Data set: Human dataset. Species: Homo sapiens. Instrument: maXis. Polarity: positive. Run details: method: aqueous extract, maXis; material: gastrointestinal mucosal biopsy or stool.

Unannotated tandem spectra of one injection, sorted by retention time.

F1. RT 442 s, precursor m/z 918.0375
120.0796 [100%], 129.1017 [64%],
136.0754 [89%], 157.1323 [25%],
171.1113 [21%], 183.1475 [40%],
185.1282 [26%], 204.1332 [29%],
211.1424 [20%], 217.0627 [19%],
242.1484 [30%], 244.0918 [59%],
284.1956 [37%], 315.1277 [59%],
326.1695 [36%], 454.2292 [24%],
478.1902 [23%], 525.2657 [23%],
631.3405 [24%], 794.4048 [47%],
795.4063 [21%], 907.4877 [25%]

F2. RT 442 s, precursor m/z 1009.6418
120.0799 [100%], 129.1014 [52%],
136.0746 [86%], 183.1488 [51%],
185.1277 [23%], 204.1323 [45%],
211.1431 [22%], 221.1270 [19%],
242.1491 [41%], 244.0912 [60%],
284.1952 [35%], 314.1165 [32%],
315.1275 [55%], 326.1702 [64%],
429.1791 [24%], 454.2293 [26%],
525.2642 [26%], 591.2761 [20%],
631.3398 [28%], 794.4038 [62%],
795.4083 [30%], 907.4858 [41%]

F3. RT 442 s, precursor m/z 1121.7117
120.0800 [55%], 129.1017 [37%],
136.0753 [64%], 183.1482 [50%],
204.1334 [66%], 217.0622 [38%],
242.1481 [27%], 244.0923 [40%],
284.1953 [30%], 314.1155 [49%],
315.1280 [55%], 326.1700 [100%],
428.2115 [27%], 454.2288 [44%],
525.2668 [37%], 631.3376 [49%],
741.3243 [31%], 794.4037 [66%],
795.4067 [31%], 907.4868 [57%],
1020.5729 [43%], 1091.6088 [39%]

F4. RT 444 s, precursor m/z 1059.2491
101.0694 [37%], 129.1021 [100%],
186.1218 [39%], 200.1016 [93%],
200.1371 [42%], 230.1119 [41%],
240.1315 [54%], 257.1235 [48%],
258.1089 [43%], 271.1407 [87%],
328.1605 [40%], 340.1593 [37%],
616.1747 [37%], 652.0015 [46%],
652.3347 [69%], 675.6791 [40%],
676.0137 [53%], 708.7043 [43%],
755.3859 [37%], 755.7253 [38%],
1013.0192 [40%], 1013.5178 [40%]

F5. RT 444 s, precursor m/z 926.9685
101.0689 [27%], 120.0799 [61%],
129.0652 [25%], 129.1010 [83%],
136.0753 [71%], 143.1158 [25%],
155.0818 [30%], 159.0880 [34%],
171.1104 [27%], 172.1082 [24%],
183.1474 [39%], 186.1231 [22%],
200.1016 [100%], 216.1368 [27%],
240.0947 [28%], 240.1320 [41%],
244.0918 [37%], 271.1390 [44%],
315.1265 [27%], 342.1770 [23%],
616.1735 [27%], 794.4026 [23%]

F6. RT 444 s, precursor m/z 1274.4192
120.0792 [21%], 121.0820 [20%],
129.1026 [40%], 136.0738 [48%],
152.0530 [20%], 185.1284 [22%],
230.1116 [47%], 244.0889 [21%],
284.1221 [21%], 314.1142 [23%],
326.1703 [48%], 571.1769 [19%],
615.1688 [100%], 616.1745 [72%],
617.1746 [22%], 670.2959 [22%],
794.3978 [45%], 795.3995 [19%],
907.4878 [35%], 1091.6205 [21%],
1231.3483 [73%], 1232.3495 [21%]

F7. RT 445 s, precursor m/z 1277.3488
110.0707 [23%], 120.0805 [21%],
129.1026 [29%], 136.0758 [33%],
183.1513 [17%], 204.0814 [16%],
204.1332 [24%], 242.1476 [24%],
314.1140 [15%], 315.1287 [13%],
326.1672 [20%], 525.2694 [13%],
571.1823 [13%], 615.1660 [100%],
616.1735 [77%], 617.1734 [28%],
631.3343 [14%], 794.4063 [14%],
1020.5694 [12%], 1231.3503 [60%],
1232.3485 [30%], 1233.3544 [14%]

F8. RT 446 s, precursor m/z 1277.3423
120.0794 [42%], 129.1012 [29%],
136.0734 [22%], 183.1457 [17%],
189.1211 [20%], 191.1166 [20%],
204.1326 [32%], 211.1410 [25%],
244.0941 [22%], 284.1232 [19%],
314.1167 [18%], 326.1703 [33%],
388.2553 [19%], 454.2239 [19%],
498.1503 [22%], 571.1712 [27%],
615.1654 [100%], 616.1724 [80%],
617.1796 [50%], 907.4853 [20%],
1231.3508 [53%], 1232.3489 [53%]

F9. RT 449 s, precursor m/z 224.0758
57.0609 [8%], 101.9490 [6%],
114.9416 [6%], 118.1173 [5%],
121.0258 [14%], 125.0940 [8%],
126.0652 [4%], 138.1227 [6%],
141.9310 [6%], 149.0220 [100%],
150.0276 [20%], 155.9690 [5%],
156.0988 [3%], 156.8839 [3%],
175.0228 [6%], 177.0192 [5%],
177.0504 [7%], 184.9829 [5%],
185.0532 [6%], 188.9321 [5%],
195.9355 [4%]

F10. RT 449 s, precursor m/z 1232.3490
101.0759 [14%], 120.0809 [16%],
129.0992 [28%], 136.0728 [21%],
138.0571 [13%], 141.1010 [16%],
143.1180 [18%], 198.1242 [16%],
204.0844 [26%], 207.1067 [14%],
249.1226 [12%], 326.1731 [12%],
571.1754 [16%], 572.1810 [13%],
615.1708 [100%], 616.1713 [77%],
617.1804 [34%], 618.1754 [18%],
685.3550 [14%], 822.0912 [16%],
957.5334 [12%], 1232.3436 [30%]

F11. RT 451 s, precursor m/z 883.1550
104.0524 [22%], 110.0701 [17%],
120.0800 [100%], 129.1004 [73%],
136.0746 [19%], 141.0654 [19%],
172.0719 [18%], 173.1262 [22%],
187.0695 [24%], 187.1430 [17%],
197.1284 [20%], 213.0864 [21%],
215.1370 [25%], 216.0964 [25%],
229.1177 [19%], 242.1469 [25%],
243.1338 [22%], 277.1155 [25%],
716.4432 [29%], 716.9418 [25%],
773.4867 [21%], 823.5054 [22%]

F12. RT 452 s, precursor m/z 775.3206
101.0696 [13%], 110.0700 [18%],
120.0791 [27%], 129.1019 [24%],
136.0745 [23%], 159.0894 [16%],
169.1296 [9%], 173.1291 [10%],
183.1449 [13%], 197.1262 [14%],
200.1385 [17%], 212.1003 [9%],
215.1346 [9%], 240.1329 [17%],
244.0894 [10%], 299.1370 [20%],
313.1539 [100%], 314.1573 [25%],
428.2094 [9%], 475.1690 [10%],
597.2678 [9%], 616.1747 [11%]

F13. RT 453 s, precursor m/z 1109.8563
110.0713 [35%], 120.0795 [47%],
129.0639 [21%], 129.1004 [100%],
136.0746 [51%], 159.0892 [31%],
200.1008 [29%], 201.1199 [19%],
226.1160 [19%], 228.1325 [19%],
240.0966 [26%], 240.1305 [26%],
257.1204 [22%], 525.3004 [20%],
560.6313 [25%], 675.6765 [31%],
709.0404 [21%], 732.0417 [19%],
738.0629 [21%], 755.7213 [23%],
913.4757 [20%], 1013.0192 [20%]

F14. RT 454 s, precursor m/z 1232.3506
110.0700 [37%], 120.0809 [59%],
129.1017 [41%], 136.0758 [34%],
138.0532 [28%], 143.0842 [25%],
159.0909 [44%], 173.0880 [27%],
189.1257 [45%], 200.1041 [36%],
204.0845 [34%], 228.1365 [26%],
280.1642 [24%], 284.1248 [34%],
311.1369 [27%], 330.7253 [25%],
571.1779 [44%], 572.1722 [27%],
615.1682 [100%], 616.1736 [95%],
657.0931 [31%], 1232.3406 [35%]

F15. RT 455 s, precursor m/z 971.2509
120.0801 [57%], 129.0649 [21%],
129.1013 [100%], 136.0744 [38%],
159.0889 [21%], 200.1013 [63%],
200.1360 [22%], 201.1202 [22%],
240.1336 [31%], 244.0932 [32%],
257.1237 [42%], 258.1065 [25%],
271.1384 [49%], 287.1299 [22%],
311.1309 [24%], 311.1675 [21%],
328.1590 [34%], 399.1966 [20%],
652.0014 [27%], 652.3356 [33%],
675.6790 [32%], 755.3864 [24%]

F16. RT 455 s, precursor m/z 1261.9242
120.0789 [100%], 129.1015 [69%],
136.0742 [68%], 138.0551 [69%],
143.1161 [46%], 200.0988 [45%],
204.1323 [32%], 215.1387 [31%],
280.1279 [31%], 284.1249 [37%],
314.1186 [36%], 326.1695 [80%],
405.1790 [35%], 429.1725 [31%],
454.2212 [71%], 525.2601 [39%],
563.2858 [45%], 616.1738 [52%],
741.3269 [34%], 794.3992 [84%],
907.4897 [55%], 908.4937 [31%]

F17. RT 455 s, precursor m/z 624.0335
331.9537 [2%], 393.9685 [4%],
415.9719 [3%], 455.9867 [3%],
475.9922 [3%], 477.9893 [7%],
540.0054 [15%], 541.0060 [2%],
558.0150 [6%], 622.0295 [100%],
624.0348 [3%]

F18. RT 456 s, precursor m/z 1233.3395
120.0798 [64%], 129.1025 [57%],
136.0720 [29%], 143.1207 [26%],
159.0905 [35%], 168.0644 [30%],
169.0952 [42%], 185.1256 [30%],
186.0852 [26%], 201.1233 [33%],
243.1338 [26%], 258.1028 [29%],
284.1226 [44%], 285.1534 [26%],
291.1631 [27%], 610.3092 [29%],
615.1713 [100%], 616.1697 [77%],
657.0914 [29%], 860.2265 [28%],
1120.5698 [30%], 1231.3391 [38%]

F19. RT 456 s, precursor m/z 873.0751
110.0699 [22%], 120.0798 [76%],
129.1009 [100%], 130.0642 [14%],
130.1050 [17%], 136.0746 [100%],
141.1012 [16%], 143.0820 [16%],
159.0891 [48%], 173.1272 [25%],
185.1243 [16%], 186.0880 [16%],
186.1216 [20%], 195.1123 [14%],
201.1233 [18%], 202.0786 [14%],
213.0842 [15%], 217.0802 [14%],
226.1529 [14%], 229.1151 [14%],
240.1327 [28%], 298.1779 [14%]

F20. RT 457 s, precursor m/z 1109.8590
110.0716 [20%], 120.0793 [27%],
129.1011 [100%], 136.0744 [36%],
138.0522 [17%], 159.0887 [26%],
200.1033 [41%], 200.1395 [19%],
211.1431 [25%], 240.1338 [26%],
242.1827 [17%], 315.1630 [17%],
328.1600 [20%], 340.1596 [22%],
343.1660 [21%], 616.1753 [22%],
617.1816 [18%], 652.0002 [23%],
652.6706 [23%], 675.6804 [23%],
709.0335 [18%], 755.7158 [19%]

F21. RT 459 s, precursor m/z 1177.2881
120.0791 [56%], 129.0993 [100%],
136.0749 [22%], 204.0843 [25%],
216.0972 [21%], 244.0909 [21%],
259.1062 [17%], 285.1340 [16%],
548.1565 [16%], 616.1746 [32%],
630.2550 [16%], 630.4250 [20%],
659.3649 [21%], 716.4457 [21%],
772.9829 [17%], 823.5201 [18%],
889.5614 [16%], 939.5530 [22%],
957.4332 [16%], 1047.0853 [17%],
1047.5946 [20%], 1048.0900 [18%]

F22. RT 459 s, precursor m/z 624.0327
393.9689 [4%], 413.9749 [3%],
455.9866 [2%], 475.9910 [3%],
477.9890 [5%], 540.0044 [12%],
558.0148 [5%], 622.0292 [100%],
624.0306 [4%]

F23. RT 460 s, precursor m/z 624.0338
331.9534 [2%], 393.9691 [4%],
413.9752 [2%], 455.9862 [3%],
475.9926 [4%], 477.9892 [6%],
540.0043 [12%], 541.0057 [2%],
558.0146 [5%], 622.0294 [100%],
624.0343 [3%]

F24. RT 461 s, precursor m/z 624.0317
331.9524 [3%], 393.9698 [4%],
413.9753 [2%], 415.9702 [3%],
455.9858 [3%], 475.9913 [3%],
477.9880 [6%], 540.0056 [13%],
558.0161 [5%], 622.0291 [100%]

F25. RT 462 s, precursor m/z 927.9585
110.0703 [22%], 120.0799 [100%],
129.1008 [81%], 136.0743 [62%],
141.1012 [24%], 143.1182 [25%],
159.0901 [33%], 169.0959 [33%],
183.1466 [32%], 197.1253 [26%],
213.0834 [35%], 213.1577 [26%],
226.1178 [28%], 228.1310 [23%],
233.1629 [43%], 244.0910 [44%],
249.1250 [24%], 259.1053 [24%],
302.1129 [30%], 343.1605 [27%],
356.1453 [23%], 362.2063 [26%]

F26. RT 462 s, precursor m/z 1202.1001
101.0716 [25%], 120.0781 [100%],
129.1017 [52%], 136.0747 [20%],
157.1311 [21%], 159.0905 [49%],
169.0948 [27%], 171.1118 [24%],
187.0931 [26%], 201.1220 [21%],
213.1621 [23%], 226.1187 [30%],
227.0986 [19%], 240.1362 [23%],
244.0921 [36%], 284.1295 [22%],
343.1567 [20%], 356.2293 [22%],
380.7253 [30%], 484.2113 [22%],
617.1749 [23%], 877.4483 [20%]

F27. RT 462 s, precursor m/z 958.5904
120.0788 [83%], 129.1013 [100%],
136.0742 [51%], 143.1161 [26%],
159.0889 [41%], 173.1269 [26%],
197.1256 [37%], 200.1011 [47%],
200.1387 [26%], 201.1238 [27%],
216.1316 [29%], 226.1188 [28%],
231.1043 [26%], 240.1325 [29%],
244.0919 [33%], 315.1631 [29%],
329.1448 [27%], 330.1698 [29%],
344.1822 [27%], 466.2310 [30%],
471.2550 [33%], 617.1810 [27%]

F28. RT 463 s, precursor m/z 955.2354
101.0693 [21%], 120.0801 [44%],
129.1011 [100%], 136.0735 [47%],
143.1153 [23%], 159.0902 [25%],
171.1103 [22%], 200.1012 [58%],
226.1116 [19%], 243.1420 [27%],
244.0910 [26%], 258.1100 [20%],
258.1396 [24%], 271.1375 [45%],
297.1559 [24%], 314.1707 [21%],
339.1624 [24%], 343.1609 [29%],
429.2076 [21%], 651.9990 [30%],
652.6732 [21%], 738.3709 [20%]

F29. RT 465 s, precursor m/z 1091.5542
120.0797 [57%], 129.0639 [32%],
129.1011 [100%], 136.0739 [36%],
138.0540 [26%], 186.1201 [27%],
200.1022 [88%], 200.1379 [26%],
217.0975 [27%], 240.1335 [26%],
244.0936 [27%], 257.1226 [43%],
258.1071 [33%], 271.1371 [46%],
287.1336 [41%], 311.1700 [27%],
329.1505 [30%], 399.1968 [27%],
414.1967 [32%], 627.3383 [29%],
652.3318 [47%], 977.9957 [31%]

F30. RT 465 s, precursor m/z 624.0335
393.9690 [4%], 413.9754 [3%],
455.9863 [2%], 475.9932 [3%],
477.9889 [6%], 540.0049 [11%],
558.0157 [4%], 622.0292 [100%],
624.0325 [2%]

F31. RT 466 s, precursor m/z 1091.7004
120.0782 [73%], 129.1006 [77%],
136.0752 [46%], 138.0533 [100%],
168.0648 [35%], 200.1021 [74%],
200.1384 [31%], 204.0846 [62%],
212.1033 [28%], 240.0980 [36%],
244.0929 [36%], 258.1067 [31%],
271.1401 [34%], 358.1700 [26%],
414.1951 [32%], 652.0009 [30%],
652.3301 [29%], 652.6711 [28%],
675.6795 [41%], 912.9666 [33%],
1013.0143 [36%], 1013.5124 [34%]

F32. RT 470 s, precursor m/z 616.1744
156.0583 [2%], 156.9610 [1%],
175.1279 [1%], 183.1463 [1%],
288.1024 [1%], 359.0338 [1%],
369.1800 [2%], 433.3533 [1%],
496.1609 [2%], 498.1514 [2%],
544.1494 [1%], 555.1660 [4%],
557.1606 [51%], 558.1658 [16%],
558.2394 [2%], 558.6312 [2%],
559.1656 [5%], 559.2808 [2%],
576.1883 [2%], 590.8867 [1%],
614.1843 [8%], 616.1742 [100%]

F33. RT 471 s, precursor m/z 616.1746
110.0754 [2%], 129.1012 [3%],
136.0791 [2%], 190.8714 [2%],
206.0551 [2%], 237.1268 [2%],
300.1373 [2%], 318.0767 [2%],
323.7958 [2%], 344.7305 [2%],
353.2304 [2%], 498.1458 [5%],
499.1602 [2%], 543.1456 [2%],
544.1459 [2%], 555.1644 [3%],
556.1634 [5%], 557.1633 [44%],
558.1628 [26%], 559.1669 [3%],
614.1786 [4%], 616.1757 [100%]

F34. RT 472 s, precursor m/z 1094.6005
120.0784 [100%], 129.1019 [58%],
136.0735 [70%], 138.0528 [61%],
159.0908 [44%], 171.1105 [41%],
195.1126 [26%], 204.0883 [29%],
216.1351 [24%], 230.0755 [29%],
242.1498 [31%], 243.1299 [26%],
244.1266 [25%], 259.1112 [29%],
311.1641 [36%], 366.1394 [40%],
386.1649 [24%], 652.3384 [23%],
655.3344 [24%], 698.3986 [24%],
715.4061 [27%], 872.4291 [26%]

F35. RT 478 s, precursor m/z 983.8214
110.0716 [30%], 119.0481 [21%],
120.0798 [100%], 129.1021 [61%],
136.0746 [60%], 137.0762 [26%],
138.0531 [23%], 155.1200 [32%],
157.0955 [29%], 159.0896 [31%],
173.0899 [36%], 173.1288 [26%],
187.1113 [27%], 215.1381 [26%],
216.0987 [28%], 226.1181 [31%],
228.1267 [22%], 274.1154 [21%],
327.1309 [21%], 330.1783 [23%],
356.2230 [21%], 387.1872 [24%]

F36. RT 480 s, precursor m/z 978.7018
110.0688 [24%], 120.0792 [83%],
129.1019 [80%], 130.0621 [26%],
136.0754 [100%], 138.0541 [25%],
145.0622 [23%], 157.0956 [29%],
159.0914 [48%], 173.0960 [26%],
185.0920 [30%], 185.1727 [27%],
198.0856 [34%], 201.0858 [33%],
207.1108 [22%], 212.0988 [32%],
219.1154 [23%], 228.1360 [26%],
229.1117 [30%], 244.0902 [30%],
368.1892 [26%], 413.1596 [23%]

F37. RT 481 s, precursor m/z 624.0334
331.9518 [2%], 351.9567 [2%],
393.9699 [4%], 413.9749 [2%],
415.9706 [2%], 455.9861 [3%],
475.9935 [4%], 477.9890 [6%],
540.0045 [14%], 541.0055 [2%],
558.0159 [5%], 622.0289 [100%],
624.0338 [3%]

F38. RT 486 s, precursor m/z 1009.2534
103.0538 [15%], 120.0793 [100%],
129.1013 [41%], 159.0778 [12%],
187.0694 [16%], 201.1228 [14%],
205.0974 [15%], 215.1356 [22%],
216.0954 [32%], 226.1205 [13%],
227.0986 [16%], 242.1457 [15%],
259.1043 [22%], 277.1156 [18%],
356.1454 [15%], 716.4413 [18%],
716.9449 [18%], 773.9942 [14%],
823.5123 [36%], 824.0087 [24%],
840.3837 [17%], 889.5286 [15%]

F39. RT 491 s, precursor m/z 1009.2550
120.0802 [100%], 129.1006 [62%],
136.0745 [22%], 159.0899 [24%],
173.1251 [32%], 216.0963 [43%],
242.1470 [23%], 244.0931 [24%],
258.1408 [22%], 259.1045 [34%],
277.1164 [28%], 477.2336 [27%],
630.4201 [34%], 716.4452 [36%],
716.9437 [30%], 823.5018 [39%],
824.0098 [33%], 824.5021 [31%],
889.0237 [23%], 889.5320 [21%],
890.0194 [19%], 940.0504 [23%]

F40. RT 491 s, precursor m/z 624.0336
331.9509 [3%], 393.9692 [4%],
413.9758 [3%], 415.9714 [2%],
455.9846 [3%], 475.9935 [3%],
477.9879 [6%], 540.0040 [15%],
541.0080 [2%], 558.0146 [4%],
622.0292 [100%], 624.0340 [3%]

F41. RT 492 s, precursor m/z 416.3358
103.0384 [11%], 109.0994 [10%],
118.0870 [12%], 125.0917 [11%],
133.0622 [17%], 137.0524 [13%],
144.1001 [38%], 145.0499 [34%],
184.0216 [11%], 185.0910 [12%],
187.0786 [12%], 188.0042 [10%],
197.0560 [10%], 214.9899 [10%],
236.9922 [11%], 255.2271 [10%],
282.0611 [10%], 313.2031 [18%],
356.8637 [10%], 362.8442 [10%],
399.1315 [11%], 416.3358 [100%]

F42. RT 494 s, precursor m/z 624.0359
331.9525 [3%], 393.9694 [4%],
413.9748 [2%], 455.9854 [4%],
475.9927 [4%], 477.9886 [7%],
540.0050 [15%], 558.0139 [5%],
622.0291 [100%], 624.0347 [3%]

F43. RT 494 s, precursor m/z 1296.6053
120.0787 [100%], 126.0526 [24%],
129.1016 [24%], 138.0548 [42%],
148.0591 [30%], 173.8885 [24%],
201.1214 [31%], 202.1165 [24%],
203.1153 [24%], 204.0867 [37%],
205.0994 [24%], 226.1553 [31%],
242.1502 [36%], 244.0891 [27%],
245.0743 [24%], 258.1149 [26%],
263.0865 [36%], 284.1247 [32%],
340.1522 [24%], 354.2101 [24%],
1010.3042 [29%], 1265.5020 [24%]

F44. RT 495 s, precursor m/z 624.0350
331.9518 [3%], 393.9695 [4%],
413.9759 [2%], 415.9712 [3%],
455.9847 [2%], 475.9930 [5%],
477.9889 [6%], 540.0046 [13%],
541.0092 [2%], 558.0157 [5%],
622.0293 [100%], 624.0330 [3%]

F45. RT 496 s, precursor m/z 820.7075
110.0697 [25%], 120.0799 [55%],
129.1004 [100%], 130.0649 [19%],
136.0739 [35%], 159.0929 [44%],
160.0938 [19%], 171.0646 [20%],
173.1282 [23%], 201.1222 [15%],
213.0863 [18%], 215.1362 [16%],
226.1177 [23%], 227.1035 [18%],
240.1338 [20%], 242.1923 [16%],
244.0933 [22%], 258.1438 [18%],
287.1426 [16%], 314.1325 [15%],
373.1805 [22%], 583.3154 [18%]

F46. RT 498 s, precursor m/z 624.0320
331.9536 [2%], 393.9692 [3%],
413.9762 [2%], 415.9720 [2%],
455.9863 [3%], 475.9925 [3%],
477.9887 [4%], 540.0050 [12%],
541.0051 [2%], 558.0154 [5%],
622.0291 [100%], 624.0326 [3%]

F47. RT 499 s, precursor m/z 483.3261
98.9851 [4%], 104.1057 [19%],
124.9972 [10%], 166.0599 [3%],
184.0721 [100%], 185.0737 [14%],
186.0730 [2%], 258.1091 [3%],
299.2563 [6%], 300.2581 [3%],
464.3085 [7%], 465.3182 [2%],
483.3261 [5%]

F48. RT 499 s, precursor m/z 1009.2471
120.0795 [100%], 129.1000 [65%],
136.0755 [24%], 173.1254 [20%],
184.0715 [26%], 187.0703 [23%],
216.0958 [25%], 243.1400 [19%],
259.1075 [26%], 277.1182 [22%],
316.1134 [20%], 356.1443 [20%],
420.6961 [21%], 477.2390 [20%],
630.9186 [19%], 716.4455 [22%],
716.9447 [32%], 773.4790 [19%],
824.0073 [32%], 841.3894 [20%],
889.0274 [32%], 889.5352 [23%]

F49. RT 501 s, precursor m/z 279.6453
104.1073 [17%], 110.9740 [16%],
112.9920 [11%], 118.9186 [22%],
124.9987 [22%], 128.9856 [18%],
136.9274 [26%], 149.0238 [12%],
153.0189 [10%], 162.9458 [31%],
166.0606 [16%], 167.0406 [12%],
177.9248 [13%], 180.9552 [17%],
181.0256 [14%], 184.0700 [100%],
191.0822 [16%], 198.9667 [20%],
199.9716 [15%], 221.0893 [14%],
240.0999 [25%], 257.2561 [13%]

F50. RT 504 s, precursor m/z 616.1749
104.1086 [7%], 129.0962 [7%],
184.0720 [11%], 214.1658 [6%],
238.9969 [12%], 291.9922 [8%],
295.9594 [6%], 311.0397 [6%],
313.1480 [9%], 313.2731 [16%],
320.7126 [6%], 397.7863 [6%],
432.9229 [6%], 473.1975 [6%],
519.7671 [6%], 544.1401 [7%],
555.1630 [7%], 557.1614 [32%],
558.1660 [12%], 559.1783 [8%],
614.1680 [14%], 616.1744 [100%]

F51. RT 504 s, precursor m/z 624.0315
331.9538 [2%], 393.9674 [4%],
415.9709 [2%], 455.9852 [3%],
475.9921 [3%], 477.9874 [6%],
540.0042 [13%], 558.0157 [5%],
622.0283 [100%], 624.0288 [3%]

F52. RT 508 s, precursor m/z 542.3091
104.1037 [34%], 105.1058 [2%],
119.0805 [2%], 124.9962 [3%],
146.9774 [30%], 162.9412 [2%],
176.9885 [4%], 184.0677 [39%],
185.0722 [2%], 240.0901 [3%],
319.1836 [2%], 337.2638 [15%],
338.2686 [4%], 439.2099 [2%],
473.1844 [2%], 474.1871 [2%],
483.2368 [100%], 484.2391 [27%],
485.2416 [6%], 502.3170 [4%],
542.3090 [17%]

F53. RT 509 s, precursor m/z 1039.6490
104.1037 [13%], 184.0684 [24%],
502.3167 [4%], 520.3276 [100%],
521.3310 [25%], 522.3320 [4%],
1039.6494 [12%]

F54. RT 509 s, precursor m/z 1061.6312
104.1040 [25%], 184.0686 [4%],
483.2360 [38%], 484.2413 [12%],
485.2423 [3%], 502.3216 [3%],
520.3266 [13%], 521.3282 [4%],
534.3447 [3%], 542.3085 [100%],
543.3108 [27%], 544.3157 [7%],
1061.6270 [16%]

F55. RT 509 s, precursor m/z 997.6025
104.1038 [20%], 129.0983 [3%],
159.0868 [3%], 184.0681 [25%],
185.0854 [3%], 186.1155 [2%],
483.2354 [7%], 502.3177 [7%],
520.3274 [100%], 520.4125 [3%],
521.3305 [25%], 522.3333 [5%],
542.3083 [12%], 543.3100 [2%]

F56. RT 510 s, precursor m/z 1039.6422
104.1032 [12%], 184.0671 [25%],
502.3128 [5%], 520.3241 [100%],
521.3268 [27%], 522.3297 [6%],
1039.6412 [10%]

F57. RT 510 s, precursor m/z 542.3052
104.1032 [43%], 105.1067 [3%],
124.9946 [5%], 146.9764 [24%],
147.9802 [2%], 176.9841 [3%],
184.0667 [85%], 185.0675 [4%],
240.0904 [3%], 337.1958 [3%],
337.2639 [11%], 338.2646 [4%],
439.2055 [4%], 473.1836 [2%],
483.2329 [100%], 484.2346 [35%],
485.2410 [5%], 502.3135 [5%],
526.3152 [3%], 542.3043 [17%]

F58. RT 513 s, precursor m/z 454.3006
95.0872 [3%], 109.1025 [5%],
127.1525 [4%], 142.0285 [3%],
151.1575 [2%], 165.1696 [2%],
184.0755 [3%], 239.2398 [4%],
257.2527 [6%], 258.2539 [3%],
272.9047 [2%], 282.2830 [10%],
283.2874 [3%], 313.2791 [100%],
314.2802 [20%], 315.2848 [4%]

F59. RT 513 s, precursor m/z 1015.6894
104.1076 [14%], 120.0816 [6%],
129.1039 [10%], 136.0759 [5%],
146.9848 [4%], 184.0760 [100%],
185.0791 [6%], 187.0731 [4%],
216.0999 [4%], 242.1536 [4%],
272.1328 [3%], 459.2549 [12%],
483.2673 [4%], 496.3478 [34%],
497.3516 [11%], 502.3412 [6%],
518.3318 [35%], 519.3342 [9%],
520.3486 [46%], 521.3505 [16%],
542.3320 [3%], 1015.6891 [10%]

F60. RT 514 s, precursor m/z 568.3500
104.1082 [28%], 105.1134 [2%],
125.0026 [7%], 126.0052 [3%],
133.1023 [2%], 146.9846 [4%],
162.9489 [2%], 163.0174 [3%],
166.0642 [4%], 184.0758 [100%],
185.0786 [9%], 203.1823 [2%],
240.1015 [2%], 258.1128 [4%],
313.2792 [4%], 507.2559 [19%],
508.2623 [6%], 550.3348 [3%],
566.3389 [3%], 568.3506 [13%]

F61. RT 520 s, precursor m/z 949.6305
104.1066 [11%], 184.0733 [26%],
478.3311 [4%], 496.3423 [100%],
497.3447 [25%], 498.3484 [5%]

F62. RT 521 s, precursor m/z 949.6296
104.1069 [10%], 184.0728 [22%],
185.0757 [3%], 478.3285 [6%],
496.3408 [100%], 497.3441 [27%],
498.3450 [4%]

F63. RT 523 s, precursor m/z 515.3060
104.1045 [45%], 105.1079 [2%],
124.9971 [2%], 146.9789 [16%],
162.9435 [4%], 180.9533 [3%],
184.0679 [5%], 240.0941 [2%],
313.2686 [23%], 314.2710 [6%],
415.2138 [3%], 449.1894 [4%],
459.2415 [100%], 460.2439 [10%],
478.2498 [3%], 478.3208 [9%],
479.3235 [4%], 485.7665 [4%]
